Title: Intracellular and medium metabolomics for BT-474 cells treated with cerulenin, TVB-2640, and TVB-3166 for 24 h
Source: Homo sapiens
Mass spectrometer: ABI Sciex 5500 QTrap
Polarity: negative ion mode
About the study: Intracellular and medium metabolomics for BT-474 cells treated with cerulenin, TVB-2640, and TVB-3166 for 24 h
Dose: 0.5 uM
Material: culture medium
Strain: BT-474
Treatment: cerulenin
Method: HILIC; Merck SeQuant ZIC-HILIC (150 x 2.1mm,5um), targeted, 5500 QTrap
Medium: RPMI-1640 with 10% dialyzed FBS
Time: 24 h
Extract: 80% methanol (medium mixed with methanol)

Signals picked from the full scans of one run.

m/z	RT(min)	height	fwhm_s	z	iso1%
120.012	5.23	2.9e4	9	-	-
78.960	5.23	5.8e2	5	-	-
78.960	5.26	6.7e2	4	-	-
78.960	5.30	8.6e2	5	-	-
78.960	5.33	3.8e2	3	-	-
78.960	5.35	7.7e2	4	-	-
78.960	5.47	1.2e3	3	-	-
79.957	5.54	1.2e4	5	-	-
78.960	5.54	7.7e2	6	-	-
78.960	5.56	6.7e2	6	-	-
78.960	5.70	6.7e2	7	-	-
78.960	5.73	7.0e2	3	-	-
78.960	5.89	7.7e2	7	-	-
78.960	6.05	4.8e2	9	-	-
78.960	6.06	4.8e2	4	-	-
88.040	6.33	2.4e5	3	-	-
88.040	6.37	2.8e5	7	-	-
78.960	6.37	4.8e2	9	-	-
102.056	6.40	8.3e6	10	-	-
128.035	6.40	3.1e6	8	-	-
79.957	6.47	4.1e4	9	-	-
115.004	6.61	7.2e5	4	-	-
88.040	6.65	4.1e6	11	-	-
88.040	6.66	4.1e6	6	-	-
87.009	6.74	4.7e3	15	-	-
78.960	6.81	5.8e2	5	-	-
99.009	6.94	6.9e3	13	-	-
73.033	6.96	5.0e4	10	-	-
78.960	7.11	2.0e2	15	-	-
115.004	7.23	1.2e4	5	-	-
120.012	7.28	2.9e6	10	-	-
74.007	7.29	7.8e5	10	-	-
71.014	7.58	5.9e4	13	-	-
71.014	7.58	2.4e4	16	-	-
115.004	7.60	1.7e5	13	-	-
173.009	7.66	3.9e3	36	-	-
111.009	7.67	2.9e4	39	-	-
78.960	7.74	1.9e3	8	-	-
78.960	7.94	2.3e3	4	-	-
111.009	8.66	2.5e4	5	-	-
173.009	8.66	3.0e3	7	-	-
74.007	8.67	2.7e3	8	-	-
78.960	8.79	7.4e2	8	-	-
131.083	12.86	3.5e6	18	-	-
156.078	12.86	2.3e5	18	-	-
156.078	15.21	3.0e2	31	-	-
156.078	16.48	5.0e2	2	-	-
